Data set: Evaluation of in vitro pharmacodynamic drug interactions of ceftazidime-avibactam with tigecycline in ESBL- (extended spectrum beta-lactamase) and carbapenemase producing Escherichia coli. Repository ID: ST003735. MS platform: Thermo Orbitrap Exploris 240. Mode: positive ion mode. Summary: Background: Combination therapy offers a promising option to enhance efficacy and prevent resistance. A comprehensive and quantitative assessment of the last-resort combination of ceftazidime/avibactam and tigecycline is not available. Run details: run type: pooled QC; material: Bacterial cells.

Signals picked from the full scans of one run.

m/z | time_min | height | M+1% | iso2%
287.1480 | 9.45 | 8.2e5 | - | -
303.1449 | 9.45 | 7.0e5 | - | -
198.1236 | 9.45 | 5.4e5 | - | -
188.0351 | 9.45 | 5.4e5 | - | -
393.2495 | 9.46 | 2.9e6 | 19 | -
467.2610 | 9.46 | 9.5e5 | 19 | -
74.0235 | 9.46 | 6.5e5 | - | -
325.1504 | 9.46 | 6.2e5 | - | -
279.1450 | 9.48 | 3.8e6 | 14 | -
304.1501 | 9.48 | 1.2e6 | 15 | -
476.2825 | 9.49 | 5.5e5 | 18 | -
72.0807 | 9.51 | 3.9e6 | - | -
345.1767 | 9.51 | 2.2e6 | 19 | -
487.2396 | 9.51 | 7.3e5 | 23 | -
247.1288 | 9.52 | 6.4e6 | 9 | -
440.2250 | 9.52 | 1.5e6 | 18 | 25
183.1127 | 9.52 | 1.3e6 | 8 | -
222.0760 | 9.52 | 7.1e5 | - | -
269.1106 | 9.52 | 6.2e5 | - | -
261.0903 | 9.54 | 4.6e6 | 13 | 4
431.2135 | 9.54 | 1.5e6 | 18 | -
368.1927 | 9.54 | 7.8e5 | 15 | -
642.3086 | 9.55 | 8.7e5 | 33 | -
495.2559 | 9.55 | 7.0e5 | 26 | -
365.1053 | 9.55 | 5.2e5 | - | -
449.2141 | 9.57 | 2.7e6 | 24 | -
475.2396 | 9.57 | 1.7e6 | 21 | -
301.0827 | 9.57 | 9.1e5 | - | -
487.2031 | 9.57 | 6.8e5 | 28 | -
315.1773 | 9.57 | 5.9e5 | - | -
244.1291 | 9.59 | 4.0e6 | 10 | -
150.0582 | 9.59 | 3.6e6 | - | -
465.2011 | 9.59 | 3.5e6 | 19 | -
558.2877 | 9.59 | 2.4e6 | 25 | 6
373.2556 | 9.59 | 2.0e6 | 19 | -
180.0866 | 9.59 | 1.5e6 | - | -
302.1821 | 9.59 | 1.4e6 | 17 | -
459.2448 | 9.59 | 7.1e5 | 17 | -
652.2930 | 9.59 | 6.1e5 | 28 | -
118.0862 | 9.60 | 5.3e6 | - | -
189.1233 | 9.60 | 1.6e6 | - | -
362.1920 | 9.60 | 1.1e6 | 16 | -
104.0527 | 9.60 | 6.3e5 | - | -
303.1297 | 9.62 | 7.1e5 | 11 | -
167.0895 | 9.62 | 6.6e5 | - | -
736.3615 | 9.63 | 2.5e6 | 36 | -
265.0852 | 9.63 | 9.8e5 | - | -
506.2970 | 9.63 | 9.2e5 | - | -
543.2768 | 9.63 | 6.7e5 | - | -
721.3144 | 9.63 | 5.2e5 | 35 | -
253.0931 | 9.63 | 5.1e5 | - | -
122.0781 | 9.65 | 5.6e5 | - | -
148.0603 | 9.65 | 5.4e5 | - | -
293.1131 | 9.65 | 5.0e5 | - | -
488.2348 | 9.66 | 7.9e5 | - | -
239.1026 | 9.68 | 2.0e6 | 15 | -
416.2139 | 9.68 | 8.1e5 | 22 | -
289.1504 | 9.68 | 6.1e5 | - | -
355.1974 | 9.69 | 1.8e6 | 19 | -
656.3242 | 9.69 | 6.6e5 | 31 | -
76.0392 | 9.71 | 1.0e6 | - | -
613.2493 | 9.71 | 5.4e5 | - | -
758.3436 | 9.71 | 5.1e5 | 33 | -
318.1657 | 9.72 | 2.3e6 | 13 | -
244.1655 | 9.72 | 1.7e6 | 15 | -
575.3027 | 9.72 | 6.8e5 | - | -
501.3140 | 9.72 | 6.3e5 | 27 | -
155.0926 | 9.72 | 5.0e5 | - | -
166.0861 | 9.74 | 6.3e6 | - | -
259.1420 | 9.74 | 8.0e5 | - | -
74.0599 | 9.76 | 1.7e6 | - | -
203.1138 | 9.76 | 1.6e6 | 12 | -
340.1870 | 9.76 | 1.4e6 | - | -
267.1086 | 9.76 | 1.2e6 | - | -
241.1183 | 9.76 | 1.0e6 | - | -
560.3033 | 9.76 | 5.4e5 | - | -
287.1711 | 9.77 | 3.9e6 | 15 | -
511.2506 | 9.77 | 3.1e6 | 26 | -
328.1977 | 9.77 | 1.8e6 | 14 | -
553.8007 | 9.77 | 1.6e6 | 55 | -
331.1722 | 9.77 | 1.4e6 | - | -
206.1022 | 9.77 | 1.0e6 | - | -
427.1818 | 9.77 | 9.5e5 | 25 | -
430.1929 | 9.77 | 7.3e5 | - | -
301.1504 | 9.77 | 6.7e5 | - | -
342.1658 | 9.77 | 5.8e5 | - | -
357.1878 | 9.79 | 2.0e6 | 14 | -
311.1347 | 9.79 | 6.8e5 | - | -
192.0865 | 9.79 | 5.7e5 | - | -
398.2031 | 9.80 | 6.1e6 | 17 | 2
288.2028 | 9.80 | 3.7e6 | 13 | -
203.1025 | 9.80 | 1.8e6 | - | -
536.3184 | 9.80 | 1.2e6 | - | -
243.1450 | 9.80 | 7.2e5 | - | -
110.0712 | 9.80 | 5.3e5 | - | -
246.1447 | 9.82 | 2.1e6 | 17 | -
303.1660 | 9.82 | 1.1e6 | 20 | -
274.1396 | 9.82 | 7.5e5 | - | -
269.1508 | 9.82 | 6.7e5 | - | -
104.0705 | 9.83 | 5.3e6 | - | -
150.0582 | 9.83 | 4.0e6 | 8 | 5
90.0548 | 9.83 | 3.6e6 | - | -
617.3607 | 9.83 | 7.1e5 | 32 | -
304.1500 | 9.85 | 1.0e6 | - | -
465.2009 | 9.86 | 1.9e6 | 21 | -
616.2928 | 9.86 | 1.5e6 | 28 | -
626.3131 | 9.86 | 1.1e6 | 32 | -
598.3187 | 9.86 | 8.0e5 | 30 | -
201.1232 | 9.86 | 5.7e5 | - | -
129.0657 | 9.86 | 5.2e5 | - | -
265.0852 | 9.88 | 2.8e6 | 12 | -
334.1607 | 9.88 | 2.2e6 | - | -
269.1641 | 9.88 | 1.8e6 | - | -
275.1236 | 9.88 | 6.9e5 | - | -
459.2446 | 9.88 | 5.1e5 | - | -
286.1396 | 9.88 | 5.0e5 | - | -
298.1871 | 9.89 | 1.8e6 | 18 | -
74.0599 | 9.89 | 1.4e6 | - | -
274.1759 | 9.89 | 1.1e6 | - | -
370.1582 | 9.89 | 1.0e6 | 13 | -
473.1875 | 9.89 | 7.7e5 | 13 | -
410.1918 | 9.89 | 7.0e5 | - | -
376.1712 | 9.91 | 2.4e6 | 17 | -
468.2085 | 9.91 | 1.4e6 | - | -
287.1479 | 9.91 | 1.2e6 | - | -
287.1347 | 9.91 | 5.0e5 | - | -
90.0548 | 9.93 | 3.3e6 | - | -
483.2558 | 9.93 | 1.5e6 | 21 | -
286.1407 | 9.94 | 5.5e5 | - | -
150.0582 | 9.96 | 3.4e6 | - | -
186.1236 | 9.96 | 2.8e6 | 19 | -
390.1868 | 9.96 | 2.8e6 | 17 | -
161.0919 | 9.96 | 2.3e6 | - | -
408.1763 | 9.96 | 1.8e6 | 24 | -
269.1679 | 9.96 | 1.3e6 | - | -
437.2503 | 9.96 | 9.4e5 | 19 | -
488.3076 | 9.96 | 6.9e5 | 28 | -
274.1870 | 9.96 | 6.0e5 | - | -
423.2599 | 9.97 | 4.8e6 | - | -
291.1424 | 9.97 | 1.6e6 | 14 | -
269.1512 | 9.97 | 1.1e6 | - | -
594.2980 | 9.97 | 5.2e5 | 26 | -
258.1099 | 10.02 | 4.9e6 | 7 | -
170.0923 | 10.02 | 1.2e6 | - | -
284.1714 | 10.02 | 1.2e6 | 15 | 17
424.2635 | 10.02 | 1.1e6 | 16 | -
233.1131 | 10.03 | 5.4e6 | 9 | 2
318.1657 | 10.03 | 6.4e5 | 19 | -
72.0807 | 10.05 | 5.5e6 | 6 | -
493.2501 | 10.05 | 3.6e6 | 24 | 5
269.1106 | 10.05 | 3.0e6 | 9 | -
248.1261 | 10.05 | 1.0e6 | - | -
229.1181 | 10.05 | 9.9e5 | - | -
72.0794 | 10.05 | 8.9e5 | - | -
258.1561 | 10.05 | 6.9e5 | - | -
257.1493 | 10.05 | 6.4e5 | - | -
356.1426 | 10.05 | 4.9e5 | - | -
334.1607 | 10.06 | 3.1e6 | 15 | -
148.0603 | 10.06 | 2.8e6 | 4 | -
446.2971 | 10.06 | 2.3e6 | 20 | -
580.2819 | 10.06 | 9.4e5 | 25 | 78
537.2187 | 10.06 | 7.2e5 | 24 | -
515.2323 | 10.06 | 6.6e5 | - | -
473.2240 | 10.06 | 5.1e5 | 20 | -
217.1546 | 10.08 | 5.4e5 | - | -
269.1132 | 10.10 | 3.2e6 | 15 | -
475.2396 | 10.10 | 2.2e6 | 16 | -
60.0442 | 10.10 | 5.2e5 | - | -
291.0973 | 10.11 | 2.5e6 | 19 | -
190.1185 | 10.11 | 2.0e6 | 9 | -
133.0606 | 10.13 | 2.9e6 | - | -
414.2093 | 10.13 | 1.2e6 | 24 | -
458.2970 | 10.13 | 6.8e5 | - | -
256.1423 | 10.13 | 5.5e5 | - | -
304.1501 | 10.13 | 5.2e5 | - | -
751.3722 | 10.14 | 1.4e6 | 35 | -
88.0392 | 10.14 | 1.4e6 | - | -
515.2568 | 10.14 | 6.2e5 | - | -
179.1284 | 10.16 | 1.3e6 | 24 | -
175.1076 | 10.16 | 1.0e6 | - | -
388.1349 | 10.16 | 7.5e5 | - | -
60.0443 | 10.17 | 4.2e6 | 3 | -
587.2600 | 10.17 | 2.2e6 | 28 | -
358.2465 | 10.17 | 8.2e5 | - | -
437.2506 | 10.17 | 6.3e5 | - | -
191.1026 | 10.19 | 1.8e6 | 11 | -
269.1510 | 10.19 | 1.6e6 | - | -
410.1557 | 10.19 | 5.5e5 | - | -
156.0767 | 10.20 | 2.5e6 | - | -
251.1501 | 10.22 | 3.1e6 | 16 | -
525.3390 | 10.22 | 2.2e6 | 29 | 7
270.1810 | 10.22 | 2.2e6 | 20 | -
345.2495 | 10.22 | 1.7e6 | 27 | -
457.2402 | 10.22 | 1.5e6 | 18 | -
354.2133 | 10.22 | 6.7e5 | - | -
110.0712 | 10.22 | 5.9e5 | - | -
568.2720 | 10.23 | 3.0e6 | 27 | -
90.0549 | 10.23 | 2.5e6 | - | -
561.7982 | 10.23 | 1.1e6 | 42 | -
346.0544 | 10.23 | 7.2e5 | - | -
329.1818 | 10.23 | 4.9e5 | - | -
331.1609 | 10.25 | 5.8e5 | - | -
269.1730 | 10.25 | 5.8e5 | - | -
390.1869 | 10.27 | 2.0e6 | - | -
271.1647 | 10.27 | 8.0e5 | 26 | -
484.2033 | 10.27 | 5.4e5 | - | -
307.1165 | 10.27 | 5.0e5 | - | -
272.1351 | 10.28 | 3.2e6 | 14 | -
412.1841 | 10.28 | 6.5e5 | - | -
104.0705 | 10.31 | 3.9e6 | - | -
270.1578 | 10.31 | 2.6e6 | 8 | -
269.1680 | 10.31 | 1.4e6 | - | -
271.1675 | 10.31 | 1.3e6 | - | -
269.1529 | 10.31 | 9.3e5 | - | -
568.2602 | 10.31 | 6.6e5 | 30 | -
112.0868 | 10.31 | 6.1e5 | - | -
537.2662 | 10.31 | 5.9e5 | - | -
516.3136 | 10.33 | 1.4e6 | 29 | -
515.2818 | 10.33 | 1.4e6 | 23 | -
555.2291 | 10.33 | 1.1e6 | 29 | -
403.2185 | 10.33 | 5.3e5 | - | -
502.2504 | 10.34 | 2.5e6 | 24 | -
578.2662 | 10.34 | 2.0e6 | 26 | -
246.1102 | 10.34 | 1.6e6 | - | -
489.2187 | 10.34 | 1.6e6 | 27 | -
70.0638 | 10.34 | 1.4e6 | - | -
591.2977 | 10.34 | 9.6e5 | 24 | -
356.1426 | 10.34 | 6.0e5 | 27 | -
587.1858 | 10.34 | 5.4e5 | - | -
120.0654 | 10.36 | 2.9e6 | - | -
267.0950 | 10.36 | 1.4e6 | 13 | -
755.3555 | 10.36 | 1.3e6 | 33 | 11
343.1723 | 10.36 | 5.6e5 | - | -
536.3074 | 10.37 | 9.5e5 | 27 | -
420.1852 | 10.37 | 5.5e5 | - | -
148.0603 | 10.37 | 5.0e5 | - | -
237.9629 | 10.37 | 5.0e5 | - | -
604.2815 | 10.39 | 6.8e5 | - | -
361.1715 | 10.39 | 5.5e5 | - | -
256.1655 | 10.40 | 1.8e6 | 16 | -
475.2396 | 10.40 | 1.1e6 | 29 | -
199.0824 | 10.40 | 5.9e5 | - | -
428.2105 | 10.40 | 5.5e5 | 44 | -
276.1075 | 10.42 | 1.8e6 | 12 | -
318.1657 | 10.42 | 7.8e5 | - | -
409.2554 | 10.42 | 5.3e5 | 19 | -
474.2190 | 10.42 | 5.1e5 | - | -
118.0861 | 10.43 | 5.3e6 | - | -
104.0705 | 10.43 | 4.1e6 | - | -
323.1843 | 10.43 | 1.7e6 | 7 | 9
428.2865 | 10.43 | 8.7e5 | - | -
365.2181 | 10.43 | 5.7e5 | - | -
227.6548 | 10.45 | 1.0e6 | 31 | -
191.1025 | 10.45 | 7.5e5 | - | -
411.2350 | 10.45 | 6.8e5 | 32 | -
168.0766 | 10.47 | 3.8e6 | 7 | -
244.1291 | 10.47 | 3.3e6 | 11 | -
120.0654 | 10.47 | 2.8e6 | - | -
586.2825 | 10.47 | 2.6e6 | 27 | 5
258.1560 | 10.47 | 9.1e5 | 13 | -
372.1876 | 10.47 | 8.7e5 | 16 | -
506.2242 | 10.47 | 5.1e5 | 26 | -
231.0975 | 10.48 | 1.3e6 | 12 | -
74.0599 | 10.48 | 1.1e6 | - | -
460.2331 | 10.48 | 7.6e5 | 25 | -
485.2351 | 10.48 | 5.3e5 | - | -
150.0582 | 10.50 | 3.4e6 | - | -
384.1876 | 10.50 | 2.4e6 | 17 | -
229.1294 | 10.50 | 1.5e6 | 12 | -
467.2609 | 10.51 | 1.3e6 | 22 | -
244.1654 | 10.51 | 6.7e5 | - | -
118.0861 | 10.53 | 4.7e6 | - | -
227.1025 | 10.53 | 2.2e6 | 13 | -
311.1236 | 10.53 | 1.9e6 | 17 | -
120.0807 | 10.53 | 1.7e6 | - | -
230.1498 | 10.53 | 8.0e5 | 18 | -
346.1608 | 10.53 | 6.1e5 | - | -
90.0548 | 10.54 | 3.3e6 | - | -
293.1130 | 10.54 | 1.6e6 | 16 | -
275.1349 | 10.54 | 1.1e6 | 11 | -
520.2765 | 10.54 | 9.1e5 | 30 | -
221.1131 | 10.56 | 3.7e6 | 9 | -
147.0763 | 10.56 | 2.5e6 | 5 | -
203.1026 | 10.56 | 6.9e5 | - | -
230.1134 | 10.56 | 6.8e5 | 13 | -
556.2721 | 10.57 | 6.9e5 | - | -
458.2970 | 10.57 | 6.3e5 | 30 | -
581.8139 | 10.59 | 9.4e5 | 58 | -
414.1981 | 10.59 | 8.2e5 | 16 | -
511.3235 | 10.59 | 7.5e5 | 23 | -
359.2652 | 10.59 | 6.9e5 | 26 | -
72.0807 | 10.60 | 4.3e6 | - | -
104.0705 | 10.60 | 3.9e6 | - | -
100.0756 | 10.60 | 8.3e5 | - | -
562.2714 | 10.60 | 7.0e5 | 28 | -
150.0582 | 10.62 | 3.6e6 | - | -
345.2243 | 10.65 | 1.5e6 | 14 | -
70.0639 | 10.67 | 1.0e6 | - | -
495.2670 | 10.67 | 5.4e5 | - | -
288.1922 | 10.70 | 1.9e6 | 11 | -
323.1843 | 10.70 | 1.2e6 | - | -
575.3982 | 10.70 | 8.4e5 | 31 | -
612.2984 | 10.70 | 7.5e5 | - | -
288.2164 | 10.70 | 6.5e5 | - | -
609.3825 | 10.70 | 5.0e5 | 39 | -
362.1556 | 10.71 | 7.2e5 | 28 | -
90.0549 | 10.73 | 2.6e6 | - | -
272.1351 | 10.73 | 9.0e5 | - | -
310.1846 | 10.73 | 6.9e5 | - | -
322.1772 | 10.73 | 6.7e5 | - | -
289.2001 | 10.74 | 4.1e6 | - | -
176.1029 | 10.74 | 4.0e6 | 8 | -
203.1502 | 10.74 | 1.8e6 | 13 | -
120.0807 | 10.74 | 1.7e6 | - | -
237.0903 | 10.74 | 1.7e6 | 11 | -
72.0512 | 10.74 | 5.0e5 | - | -
159.0763 | 10.76 | 3.6e6 | 8 | -
189.0869 | 10.76 | 1.4e6 | - | -
376.1712 | 10.76 | 6.1e5 | - | -
198.0849 | 10.76 | 4.9e5 | - | -
288.2110 | 10.77 | 1.5e6 | 10 | 83
603.3342 | 10.80 | 2.6e6 | 29 | -
148.0600 | 10.80 | 2.2e6 | - | -
467.2611 | 10.80 | 8.0e5 | 19 | -
274.1874 | 10.82 | 3.9e6 | 15 | -
372.2370 | 10.82 | 7.2e5 | - | -
130.0497 | 10.84 | 6.4e6 | - | -
428.2614 | 10.84 | 1.7e6 | 22 | -
260.1875 | 10.84 | 8.6e5 | - | -
84.0443 | 10.85 | 4.3e6 | - | -
330.1771 | 10.85 | 1.7e6 | 12 | -
403.2298 | 10.85 | 1.0e6 | - | -
744.3512 | 10.85 | 6.5e5 | 44 | -
359.2401 | 10.85 | 6.2e5 | - | -
457.2403 | 10.88 | 4.1e6 | 23 | -
346.1834 | 10.88 | 1.8e6 | - | -
414.1982 | 10.88 | 1.1e6 | - | -
267.1008 | 10.90 | 4.0e6 | 10 | 7
228.4162 | 10.90 | 5.7e5 | - | -
290.1345 | 10.90 | 5.4e5 | - | -
343.1723 | 10.91 | 1.8e6 | 19 | 15
149.0573 | 10.91 | 1.5e6 | - | -
556.3195 | 10.91 | 1.1e6 | 26 | -
153.0771 | 10.91 | 1.1e6 | - | -
495.0780 | 10.91 | 1.1e6 | - | -
148.0366 | 10.91 | 8.2e5 | - | -
131.0337 | 10.93 | 1.5e6 | - | -
297.1078 | 10.93 | 1.1e6 | - | -
218.1247 | 10.94 | 3.4e6 | 9 | -
228.4175 | 10.94 | 6.4e5 | - | -
85.0283 | 10.96 | 1.1e6 | - | -
476.2822 | 10.96 | 1.1e6 | 22 | -
295.1782 | 10.96 | 9.4e5 | - | -
451.2659 | 10.96 | 7.0e5 | - | -
230.1497 | 10.96 | 5.2e5 | - | -
148.0649 | 10.98 | 2.3e6 | - | -
148.0554 | 10.98 | 1.1e6 | - | -
502.2979 | 10.98 | 8.9e5 | 29 | -
148.0840 | 10.98 | 8.4e5 | - | -
277.1547 | 10.98 | 6.8e5 | - | -
148.0661 | 10.98 | 5.9e5 | - | -
243.1702 | 10.99 | 5.5e6 | 15 | -
261.1938 | 10.99 | 3.2e6 | - | -
129.1021 | 10.99 | 2.0e6 | - | -
244.1291 | 10.99 | 1.2e6 | - | -
65.0496 | 10.99 | 8.3e5 | - | -
282.1787 | 10.99 | 8.2e5 | - | -
519.3861 | 11.01 | 1.4e6 | - | -
428.2612 | 11.01 | 1.4e6 | - | -
361.7007 | 11.01 | 1.0e6 | 33 | -
456.2086 | 11.01 | 9.6e5 | - | -
416.1774 | 11.01 | 5.7e5 | - | -
70.0650 | 11.02 | 4.2e6 | - | -
177.0869 | 11.02 | 2.0e6 | - | -
299.1000 | 11.02 | 1.1e6 | - | -
246.1812 | 11.04 | 7.6e5 | - | -
748.3723 | 11.04 | 6.1e5 | 53 | -
546.2401 | 11.04 | 5.0e5 | - | -
528.3135 | 11.05 | 5.6e6 | 24 | 4
499.2982 | 11.05 | 4.5e6 | 21 | -
488.3075 | 11.05 | 1.5e6 | 24 | -
376.1712 | 11.05 | 1.4e6 | 17 | -
514.2979 | 11.05 | 9.2e5 | 25 | -
442.2292 | 11.05 | 7.2e5 | 19 | -
440.7395 | 11.05 | 5.4e5 | 29 | -
409.2444 | 11.07 | 5.4e6 | 20 | -
72.0806 | 11.07 | 3.4e6 | - | -
150.0582 | 11.07 | 3.0e6 | - | -
343.2338 | 11.07 | 2.0e6 | 16 | -
260.1605 | 11.07 | 1.8e6 | 14 | -
415.1934 | 11.07 | 1.6e6 | 17 | -
737.3567 | 11.07 | 9.1e5 | 32 | -
612.3455 | 11.07 | 8.9e5 | 31 | -
201.0869 | 11.07 | 7.3e5 | - | -
331.2337 | 11.08 | 3.8e6 | 17 | -
90.0548 | 11.08 | 2.3e6 | - | -
458.2970 | 11.08 | 2.2e6 | 23 | -
485.3078 | 11.08 | 9.6e5 | 29 | -
203.1389 | 11.08 | 9.0e5 | 13 | -
568.2717 | 11.08 | 7.9e5 | 27 | -
